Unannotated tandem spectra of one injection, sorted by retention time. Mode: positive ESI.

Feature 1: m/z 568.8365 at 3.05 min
70.0134=7
129.0638=6
133.0233=5
198.0972=2
213.0620=12
226.0950=16
230.0904=100
231.0931=12
243.1143=3
329.1679=3
339.1898=11
468.2400=22
469.2421=6
553.3334=3

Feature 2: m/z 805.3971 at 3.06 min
203.0947=5
226.0948=6
231.0925=8
245.1066=5
323.1565=8
331.1474=17
404.1548=4
428.2065=100
429.2090=23
430.2171=9
527.2794=56
528.2815=16
575.2820=11
805.3979=12

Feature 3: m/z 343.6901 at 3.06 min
70.0133=52
112.0451=23
127.0480=10
142.0616=13
155.0480=18
157.0749=16
169.0770=36
186.1059=20
197.0758=28
214.1046=100
215.1076=10
217.1086=13
229.1312=51
311.1673=18

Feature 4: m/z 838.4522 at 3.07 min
155.0478=8
183.1201=9
230.0902=35
245.1067=13
252.1137=11
337.2100=52
338.2128=11
365.2068=65
366.2103=12
594.3242=100
595.3254=36
609.3401=27
610.3431=11
838.4529=84

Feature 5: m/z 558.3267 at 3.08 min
70.0135=7
98.0152=2
126.0161=5
166.0546=2
167.0862=3
171.1180=8
195.0854=5
199.1176=5
229.1313=2
263.1194=92
264.1229=15
360.1802=100
361.1835=23
362.1865=3

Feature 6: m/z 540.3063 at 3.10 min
70.0131=8
86.0485=9
141.0659=7
155.0850=10
183.0831=10
200.1125=68
201.1142=8
215.1143=100
216.1169=13
228.1109=12
308.1817=13
316.1717=7
409.2356=10
537.3008=13

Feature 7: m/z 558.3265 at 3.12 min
70.0132=7
126.0157=5
166.0544=2
167.0859=2
171.1181=7
195.0851=5
199.1166=5
229.1311=3
263.1190=91
264.1221=14
327.1962=2
360.1799=100
361.1829=24
362.1859=2

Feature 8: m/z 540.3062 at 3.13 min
70.0133=7
86.0488=10
155.0841=11
183.0832=9
200.1122=62
211.1184=8
215.1141=100
216.1170=12
228.1104=12
308.1816=12
316.1718=8
391.2250=7
409.2348=10
537.3007=11

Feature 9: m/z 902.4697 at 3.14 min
212.0777=35
229.1314=70
230.1343=9
332.1110=6
343.1843=8
350.1225=30
435.2169=14
440.2438=100
441.2470=23
463.2138=13
527.2800=28
528.2820=7
674.3198=12
902.4703=29

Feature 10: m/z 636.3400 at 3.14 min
70.0134=7
116.0298=11
120.0408=15
136.0387=9
233.1055=100
233.1422=15
234.1089=15
261.1035=78
261.1399=13
262.1064=13
279.1156=22
358.2009=9
376.1762=43
377.1795=10

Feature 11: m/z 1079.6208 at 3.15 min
308.1809=15
344.1686=13
409.2360=10
537.3015=9
638.3522=27
639.3564=10
758.4130=9
764.4376=9
852.4896=100
853.4930=45
854.4948=13
865.4857=24
866.4818=15
1079.6206=64

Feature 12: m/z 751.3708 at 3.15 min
166.0547=24
169.1018=22
197.1008=26
233.1055=28
261.1034=51
263.1188=81
326.1572=56
343.1837=19
344.1688=34
360.1802=28
489.2305=100
490.2330=27
588.3027=21
751.3710=79

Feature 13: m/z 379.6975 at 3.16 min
70.0133=36
72.0297=21
118.0458=19
120.0407=21
143.0822=29
169.0658=17
171.0821=25
199.0805=33
217.1088=100
227.0793=41
229.0948=25
245.1070=60
268.1460=33
344.1697=28

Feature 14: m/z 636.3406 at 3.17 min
70.0133=7
116.0298=11
120.0409=15
136.0386=8
233.1057=100
233.1424=15
234.1088=15
261.1034=72
261.1397=14
262.1067=11
279.1159=22
358.2006=8
376.1761=37
377.1793=8

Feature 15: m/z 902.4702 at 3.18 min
212.0778=20
229.1315=45
230.1336=6
231.0927=7
350.1220=15
430.2221=8
435.2163=9
440.2435=51
441.2468=14
463.2125=6
527.2798=100
528.2828=24
674.3515=15
902.4714=14

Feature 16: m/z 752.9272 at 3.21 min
215.1141=85
217.1091=11
226.0948=13
227.0793=17
268.1464=11
316.1714=14
340.1486=25
344.1692=100
453.2395=28
588.3026=54
635.3533=14
638.3525=21
653.3641=39
654.3665=15

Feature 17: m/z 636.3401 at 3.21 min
70.0136=9
116.0296=11
120.0407=15
136.0386=10
233.1056=100
233.1416=17
234.1090=15
261.1039=73
261.1394=16
262.1068=12
279.1158=22
358.2016=7
376.1765=39
377.1803=9

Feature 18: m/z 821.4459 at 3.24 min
169.1019=42
215.1140=100
229.1312=36
244.1070=20
272.1416=37
338.1212=41
385.2346=30
409.1993=52
428.2045=16
437.1964=93
438.2003=19
550.2856=36
581.3635=20
607.3094=24

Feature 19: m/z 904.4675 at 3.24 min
229.1310=7
231.0930=8
245.1063=5
323.1581=6
404.1533=5
428.2070=9
430.2217=8
440.2439=5
527.2796=100
528.2825=29
529.2838=5
674.3531=13
675.3561=6
904.4667=19

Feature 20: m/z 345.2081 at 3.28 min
70.0133=23
86.0488=7
110.0291=94
111.0323=6
138.0293=8
178.1037=26
183.1199=10
206.1029=7
223.1313=100
224.1345=12
229.1315=35
251.1294=81
252.1322=10
330.1792=6

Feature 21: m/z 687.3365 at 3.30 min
110.0290=5
211.1186=5
212.0773=11
217.0574=12
223.1312=14
229.1314=100
230.1349=12
251.1296=27
428.2067=13
439.2842=23
440.2433=12
461.2811=16
534.2169=9
685.3698=11

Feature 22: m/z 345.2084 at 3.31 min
70.0133=24
86.0489=7
110.0291=100
111.0320=6
138.0294=9
178.1038=27
183.1198=11
206.1033=7
223.1314=100
224.1336=13
229.1313=36
251.1297=86
252.1325=11
330.1792=6

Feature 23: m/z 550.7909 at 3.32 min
70.0132=14
136.0388=23
155.0475=14
183.1195=16
213.0617=14
215.1138=27
217.1084=13
230.0901=100
231.0914=11
235.1218=18
245.1070=14
252.1131=11
337.2109=36
365.2068=24

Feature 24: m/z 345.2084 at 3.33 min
70.0132=24
86.0487=8
110.0293=100
111.0322=6
138.0298=9
178.1042=28
183.1202=9
206.1020=7
211.1194=5
223.1313=97
224.1338=15
229.1320=34
251.1295=90
252.1317=10

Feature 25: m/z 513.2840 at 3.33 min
70.0133=15
116.0298=13
120.0406=16
171.1183=31
195.0849=9
217.1083=12
227.0788=10
245.0928=100
246.0961=10
342.1683=22
427.2625=14
455.2601=34
456.2622=14
472.2863=14

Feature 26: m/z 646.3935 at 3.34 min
180.0835=100
181.0864=10
183.1205=12
208.0818=5
211.1182=18
229.1315=5
293.1805=52
294.1836=9
321.1777=56
322.1805=10
326.1926=9
428.2068=6
531.3258=7
646.3937=15

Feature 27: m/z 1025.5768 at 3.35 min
342.1687=12
455.2587=16
554.3306=9
583.3239=40
584.3233=13
653.4043=8
682.3959=39
683.3986=15
781.4655=34
782.4676=19
827.4360=100
828.4379=45
829.4407=14
1025.5774=95

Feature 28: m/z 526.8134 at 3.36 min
70.0133=11
86.0488=9
155.0481=5
169.1015=5
171.0815=4
229.1314=100
230.1344=11
313.6773=7
376.2083=5
398.7356=5
410.2439=4
441.7582=8
442.2575=4
523.3331=5

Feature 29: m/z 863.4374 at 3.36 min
120.0410=13
169.0653=29
227.0791=42
229.1316=21
230.0902=16
316.1506=13
326.1564=57
456.2755=15
473.2324=17
542.2602=16
548.2697=67
549.2730=22
641.3309=30
863.4370=100

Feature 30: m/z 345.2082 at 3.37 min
70.0137=27
86.0493=10
110.0293=98
111.0325=7
138.0298=10
178.1048=31
183.1195=11
206.1020=8
223.1318=100
224.1327=12
229.1316=33
251.1291=93
252.1319=10
330.1799=7

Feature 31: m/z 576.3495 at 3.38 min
70.0132=11
86.0489=15
110.0290=11
116.0299=37
183.1198=8
185.1356=52
187.0789=56
213.1349=21
215.0774=12
226.1317=8
229.1313=100
230.1348=14
251.1292=10
326.1932=33

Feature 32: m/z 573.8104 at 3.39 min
70.0133=16
86.0490=17
110.0293=14
116.0298=51
171.1181=20
185.1360=56
187.0790=71
213.1343=21
215.0770=17
229.1313=100
251.1294=12
344.1687=19
474.7394=25
475.2407=16

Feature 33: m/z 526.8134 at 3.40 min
70.0134=10
86.0492=12
127.0468=4
136.0384=4
155.0497=6
169.1008=6
183.1197=6
217.1058=5
229.1311=100
230.1340=11
240.1358=5
410.2430=6
441.7594=5
523.3302=5

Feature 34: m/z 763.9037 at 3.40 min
147.0414=11
217.1072=6
227.0792=5
229.1306=7
230.0900=9
244.1075=100
245.1089=15
263.1197=6
337.2096=5
360.1812=5
365.2084=7
527.2805=4
609.3362=6
656.3279=11

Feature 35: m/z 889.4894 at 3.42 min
217.1090=8
229.1313=22
245.1067=10
263.1196=9
286.1584=10
360.1800=9
383.2190=100
384.2223=22
399.1941=6
530.2946=5
627.3513=41
628.3543=16
790.4180=4
889.4906=26

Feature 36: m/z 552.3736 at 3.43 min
70.0134=7
86.0491=6
126.0165=2
183.1198=36
184.1233=4
211.1186=51
212.1219=7
229.1312=100
230.1342=13
306.2008=4
324.2131=10
342.2248=4
439.2840=4
552.3738=10

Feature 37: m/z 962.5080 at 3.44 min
217.1085=16
227.0786=28
245.1063=20
268.1461=16
326.1569=58
471.2188=22
473.2338=16
548.2693=100
549.2723=31
570.2910=26
740.4016=27
792.3984=78
793.4007=38
962.5073=64

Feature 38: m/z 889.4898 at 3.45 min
217.1088=9
229.1313=23
245.1065=10
263.1192=9
286.1585=10
360.1803=8
383.2188=100
384.2219=21
399.1936=6
530.2946=5
627.3509=39
628.3550=15
790.4191=4
889.4896=24

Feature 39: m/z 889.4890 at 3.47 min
217.1084=9
229.1311=25
235.1204=4
245.1066=11
263.1190=10
286.1582=11
360.1801=8
383.2184=100
384.2216=21
399.1930=6
530.2943=5
627.3509=37
628.3535=14
889.4884=20

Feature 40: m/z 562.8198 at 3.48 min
70.0134=30
171.1180=80
199.0804=53
199.1167=35
227.0792=69
229.0936=26
230.0911=57
245.1054=34
261.1389=24
292.1482=27
342.1678=45
344.1690=100
455.2586=61
472.2867=33

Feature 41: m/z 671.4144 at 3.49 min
120.0407=5
171.1174=3
195.0851=4
199.1172=4
217.1086=7
245.1056=10
279.1527=8
342.1683=5
360.1807=6
376.2123=19
377.2159=4
473.2707=100
474.2742=30
475.2773=4

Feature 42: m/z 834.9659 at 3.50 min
136.0386=51
169.1022=19
181.0675=33
197.1005=18
229.1315=88
292.1122=100
293.1153=19
421.1638=85
422.1678=18
527.2801=31
624.8787=36
625.3813=25
730.3806=23
834.9673=63

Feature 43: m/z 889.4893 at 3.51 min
217.1085=9
229.1313=25
245.1071=10
263.1190=10
286.1585=10
360.1805=11
383.2188=100
384.2216=22
399.1927=6
530.2942=5
627.3512=38
628.3538=14
790.4155=4
889.4897=21

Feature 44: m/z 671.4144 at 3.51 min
120.0406=5
126.0161=3
195.0860=4
199.1173=5
217.1090=8
245.1067=9
279.1522=7
342.1674=5
360.1803=6
376.2120=18
377.2146=5
473.2705=100
474.2738=30
475.2756=5

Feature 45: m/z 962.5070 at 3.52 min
217.1083=24
227.0786=35
245.1046=27
326.1560=56
360.1800=21
383.2187=49
548.2700=100
549.2714=30
570.2894=26
627.3523=28
740.4034=29
792.3964=79
793.4011=35
962.5078=55

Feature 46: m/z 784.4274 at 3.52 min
169.1018=16
197.1011=48
217.1091=21
227.0788=23
229.1318=12
244.1078=17
245.0999=20
294.1652=23
344.1686=100
345.1723=18
413.2469=9
441.2445=15
588.3030=36
589.3034=13

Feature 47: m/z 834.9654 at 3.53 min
136.0383=61
169.1023=20
181.0674=36
197.1012=20
229.1308=95
245.0918=65
275.0831=18
292.1119=100
421.1632=80
527.2794=47
583.3254=18
624.8785=32
827.4309=25
834.9661=38

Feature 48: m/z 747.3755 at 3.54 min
70.0130=9
86.0493=9
116.0295=10
213.0980=15
229.1313=7
233.1051=100
234.1081=16
261.1029=47
262.1062=8
279.1151=10
372.1802=9
376.1761=35
377.1790=7
469.2397=14

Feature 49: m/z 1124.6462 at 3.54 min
289.1376=16
337.2083=13
365.2066=27
583.3234=19
594.3245=100
595.3279=32
609.3378=12
781.4660=24
782.4684=12
838.4525=24
897.4938=16
926.5069=52
927.5093=29
1124.6464=27

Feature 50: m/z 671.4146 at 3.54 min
70.0128=5
120.0405=6
217.1081=7
229.1301=5
244.1077=7
245.1053=11
279.1518=8
342.1680=6
360.1815=6
376.2121=18
377.2166=5
473.2706=100
474.2737=31
475.2772=7

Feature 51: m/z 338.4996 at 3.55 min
70.0129=25
84.0330=14
110.0294=100
120.0407=15
129.0646=29
130.0476=23
147.0776=36
184.0793=13
217.1075=21
226.1037=13
226.1309=13
244.1434=79
245.1468=14
266.1417=16

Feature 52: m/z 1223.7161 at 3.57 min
342.1685=10
344.1682=9
455.2604=14
472.2368=11
583.3224=41
584.3256=14
752.4767=17
880.5361=56
881.5387=31
926.5068=100
927.5104=48
928.5128=15
1025.5804=9
1223.7172=72

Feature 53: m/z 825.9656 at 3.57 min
227.0793=24
230.0904=19
296.1795=13
331.1472=15
344.1689=100
345.1723=17
395.2560=11
583.3234=39
584.3252=14
626.3525=20
707.4128=17
708.4133=9
725.4236=56
726.4285=19

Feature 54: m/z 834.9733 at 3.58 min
227.0789=20
229.1310=12
230.0900=27
292.1109=12
296.1801=14
331.1475=20
344.1690=100
345.1717=19
395.2573=11
583.3231=29
626.3506=17
707.4133=18
725.4222=54
726.4267=23

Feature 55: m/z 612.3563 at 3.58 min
70.0138=16
120.0407=19
171.1180=70
199.0815=30
199.1172=100
227.0790=65
229.0948=28
229.1311=19
342.1697=23
344.1692=95
345.1703=17
455.2576=37
583.3220=59
584.3273=32

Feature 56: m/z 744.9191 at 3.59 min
70.0133=9
169.1019=55
197.1009=14
229.1312=100
230.1343=13
338.1214=43
409.1996=40
410.2030=9
437.1961=64
438.1982=16
550.2859=19
624.8787=10
625.3793=13
686.4012=10

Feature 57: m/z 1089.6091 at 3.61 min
201.0964=7
229.1315=17
286.1576=7
300.1760=22
383.2186=100
384.2217=21
399.1915=8
463.2492=10
560.3066=7
627.3520=62
628.3541=23
707.3811=15
790.4183=15
1089.6101=41

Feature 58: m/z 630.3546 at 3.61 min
70.0133=6
110.0292=4
183.1199=3
187.0788=24
215.0772=7
229.1310=100
230.1348=13
251.1298=5
344.1332=3
458.1833=5
461.2834=3
494.2305=3
571.2736=4
607.3196=4

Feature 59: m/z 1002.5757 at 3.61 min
217.1074=7
229.1312=26
245.1030=8
286.1579=8
376.2131=9
383.2191=100
384.2206=21
408.1820=7
620.3450=9
627.3519=56
628.3542=19
790.4183=18
791.4237=8
1002.5764=37

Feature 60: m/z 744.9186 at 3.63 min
70.0135=10
169.1023=57
197.1017=15
229.1312=100
230.1346=16
338.1214=43
409.2001=40
410.2019=9
437.1963=63
438.1988=12
550.2863=18
624.8803=10
625.3790=12
686.4010=10

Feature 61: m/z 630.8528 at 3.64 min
70.0133=8
110.0286=7
183.1206=3
187.0793=30
188.0805=3
215.0780=9
223.1316=3
229.1312=100
230.1346=15
245.0945=5
251.1288=5
344.1330=4
461.2799=3
571.2710=3

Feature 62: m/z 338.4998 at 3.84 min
70.0133=35
84.0321=27
110.0286=100
120.0402=11
129.0633=26
130.0480=23
147.0786=37
155.0597=13
217.1091=26
226.1042=13
240.1089=13
244.1443=74
245.1452=15
266.1430=18

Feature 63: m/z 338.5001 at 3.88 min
70.0139=30
84.0329=22
110.0293=100
129.0639=35
130.0480=20
147.0775=39
155.0601=12
217.1097=19
226.1027=12
240.1068=10
244.1438=65
245.1463=10
266.1417=20
313.1690=16

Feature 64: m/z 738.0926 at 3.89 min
199.0807=26
226.1304=58
227.0779=42
229.0916=19
254.1291=29
296.1804=14
308.1807=13
342.1677=22
344.1686=100
345.1713=21
455.2576=20
583.3225=51
584.3258=19
638.3504=21

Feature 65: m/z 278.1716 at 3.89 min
91.0076=43
105.0267=59
117.0294=65
129.0313=24
155.0519=41
178.0474=28
179.0550=35
191.0572=100
192.0626=25
204.0659=29
205.0745=53
218.0838=69
233.1095=96
278.1721=48

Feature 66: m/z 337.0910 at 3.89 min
70.0136=23
83.9964=6
84.0325=28
110.0291=100
120.0405=15
122.0548=6
129.0640=21
130.0487=14
147.0776=19
175.0743=6
217.1069=9
244.1439=39
248.1274=9
337.0899=12

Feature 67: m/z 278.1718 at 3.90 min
91.0080=44
105.0267=61
117.0292=65
155.0519=43
178.0479=28
179.0551=37
191.0573=100
192.0626=25
203.0587=28
204.0664=33
205.0747=50
218.0841=70
233.1095=75
278.1725=39

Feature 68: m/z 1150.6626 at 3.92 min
225.1356=15
322.1980=11
342.1702=12
344.1697=28
455.2587=28
472.2344=14
583.3228=100
584.3262=36
807.4808=42
808.4857=20
926.5063=95
927.5073=46
928.5104=16
1150.6593=23

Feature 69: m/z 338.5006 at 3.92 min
70.0133=24
84.0332=21
110.0291=100
120.0409=14
129.0643=40
130.0483=23
147.0772=39
184.0779=13
217.1076=17
226.1300=12
244.1440=81
245.1476=11
248.1293=12
266.1430=24

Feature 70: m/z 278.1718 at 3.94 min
91.0081=47
105.0268=65
117.0291=67
129.0317=23
155.0518=41
178.0470=26
179.0551=35
191.0572=100
192.0629=26
204.0661=30
205.0736=51
218.0841=60
233.1092=79
278.1716=41

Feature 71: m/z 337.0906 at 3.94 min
70.0129=15
84.0331=17
110.0290=100
120.0404=14
129.0644=20
130.0490=16
139.0866=7
147.0769=25
155.0569=10
217.1062=8
244.1445=28
266.1427=10
313.1703=9
337.0901=8

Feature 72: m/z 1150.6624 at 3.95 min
225.1376=16
342.1670=18
344.1695=33
455.2581=37
456.2622=10
472.2322=15
583.3228=100
584.3245=41
807.4817=27
808.4807=20
926.5065=86
927.5050=46
928.5103=12
1150.6571=27

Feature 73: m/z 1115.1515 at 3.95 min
227.0797=18
245.0891=8
344.1671=100
345.1707=24
360.1797=11
455.2575=10
472.2324=13
583.3222=36
584.3189=8
585.3220=9
638.3502=10
926.5078=38
927.5114=15
1032.6072=9

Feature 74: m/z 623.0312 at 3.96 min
289.9250=5
331.9394=9
351.9465=5
353.9417=5
393.9585=16
413.9683=10
415.9637=11
455.9807=18
475.9881=16
477.9842=30
540.0034=78
541.0102=9
558.0132=25
623.0327=100

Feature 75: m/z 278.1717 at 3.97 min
91.0074=55
105.0271=61
117.0292=81
129.0305=30
155.0506=48
178.0476=30
179.0545=44
191.0572=100
203.0579=33
204.0654=35
205.0749=70
218.0839=80
233.1095=83
278.1710=47

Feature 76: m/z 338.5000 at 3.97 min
70.0135=21
84.0326=15
110.0294=100
120.0405=14
129.0623=25
130.0475=18
147.0781=26
217.1074=19
226.1315=13
240.1088=9
244.1441=60
245.1463=9
266.1401=15
313.1717=9

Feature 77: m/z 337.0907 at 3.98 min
70.0130=22
84.0325=28
92.9996=7
110.0289=100
120.0403=13
129.0639=21
130.0499=16
147.0798=22
155.0582=10
217.1088=11
226.1291=7
240.1109=7
244.1434=29
337.0921=9

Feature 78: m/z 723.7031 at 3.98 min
120.0408=35
205.0921=36
226.0958=21
245.1033=17
323.1577=47
380.1586=24
430.2181=36
526.2661=23
527.2780=100
528.2807=32
533.7638=18
673.3436=20
674.3419=26
682.3550=31

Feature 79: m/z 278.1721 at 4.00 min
91.0076=56
105.0270=59
117.0294=67
155.0514=45
178.0471=30
179.0552=41
191.0568=100
192.0624=27
203.0591=30
204.0659=28
205.0751=49
218.0842=68
233.1100=92
278.1720=51

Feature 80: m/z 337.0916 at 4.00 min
70.0130=17
83.0126=7
84.0323=19
110.0290=100
111.0330=11
120.0399=11
129.0634=23
130.0470=24
139.0869=8
147.0780=15
244.1431=30
248.1284=6
266.1418=8
337.0909=8

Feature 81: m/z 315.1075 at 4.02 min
87.9933=6
98.9308=7
104.9905=35
105.9938=6
110.0287=7
134.9624=4
140.0714=10
144.0655=6
149.0252=100
150.0295=7
158.0844=13
179.0792=5
194.9686=6
231.0992=4

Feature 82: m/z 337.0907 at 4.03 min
70.0122=11
84.0328=21
110.0292=100
120.0406=10
129.0636=12
130.0463=15
139.0864=6
147.0773=15
155.0586=8
217.1081=7
244.1434=30
266.1382=8
313.1750=6
337.0869=12

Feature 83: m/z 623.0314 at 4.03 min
331.9402=8
351.9449=5
393.9586=13
413.9711=8
415.9626=13
455.9785=12
475.9870=12
477.9855=29
540.0023=78
541.0023=7
558.0140=30
623.0314=100

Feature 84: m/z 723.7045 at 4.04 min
120.0392=17
205.0905=49
212.1148=27
226.0943=23
269.0891=17
323.1577=44
380.1595=20
397.1547=18
430.2204=17
485.2383=21
527.2788=100
528.2797=24
673.3508=21
682.3511=18

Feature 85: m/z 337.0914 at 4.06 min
70.0137=23
84.0319=12
102.0105=8
110.0290=100
120.0396=7
129.0630=18
130.0475=12
147.0776=15
184.0792=9
240.1077=11
244.1427=37
266.1417=9
292.9698=7
337.0924=9

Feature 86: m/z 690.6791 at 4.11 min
120.0409=26
195.0852=15
226.0952=24
229.1316=29
269.0873=28
323.1595=21
331.1470=36
332.1511=16
395.2205=19
397.1534=15
428.2060=100
429.2063=35
673.3443=17
682.3676=20

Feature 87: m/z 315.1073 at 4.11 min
97.0220=5
104.9902=45
110.0291=14
149.0248=100
150.0271=11
158.0844=5
161.0642=8

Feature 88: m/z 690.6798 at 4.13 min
120.0409=34
195.0842=14
229.1310=30
269.0881=14
323.1490=13
331.1476=35
380.1620=19
380.6631=14
395.2198=17
397.1561=16
428.2049=100
429.2044=15
549.4886=13
682.8588=14

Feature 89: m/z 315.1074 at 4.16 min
70.0131=6
80.8963=6
93.0279=5
98.9324=7
104.9904=41
110.0268=10
116.9458=8
134.9867=6
149.0241=100
150.0282=11
156.0414=10

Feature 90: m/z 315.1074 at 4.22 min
97.0209=8
98.9305=15
104.9896=51
105.9911=9
109.0599=6
110.0297=6
116.9437=11
149.0252=100
150.0293=22
181.0535=5

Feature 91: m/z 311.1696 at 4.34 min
98.9316=3
111.0029=13
123.0415=5
125.0227=5
149.0239=4
153.0207=30
163.0801=5
181.0207=6
181.0930=8
191.0780=21
209.0910=100
210.0949=15
237.0909=14
238.0960=4

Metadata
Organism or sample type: Paenibacillus peoriae
MS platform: impact HD
Study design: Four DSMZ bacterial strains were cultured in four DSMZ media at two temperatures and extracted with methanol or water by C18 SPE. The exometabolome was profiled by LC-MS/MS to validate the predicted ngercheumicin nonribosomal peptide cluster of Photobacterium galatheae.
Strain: DSM 8320
Medium: DSMZ medium 535
Setting: growth temperature 28 C
Extract: water
Study: Untargeted LC-MS/MS bacterial exometabolome
Accession: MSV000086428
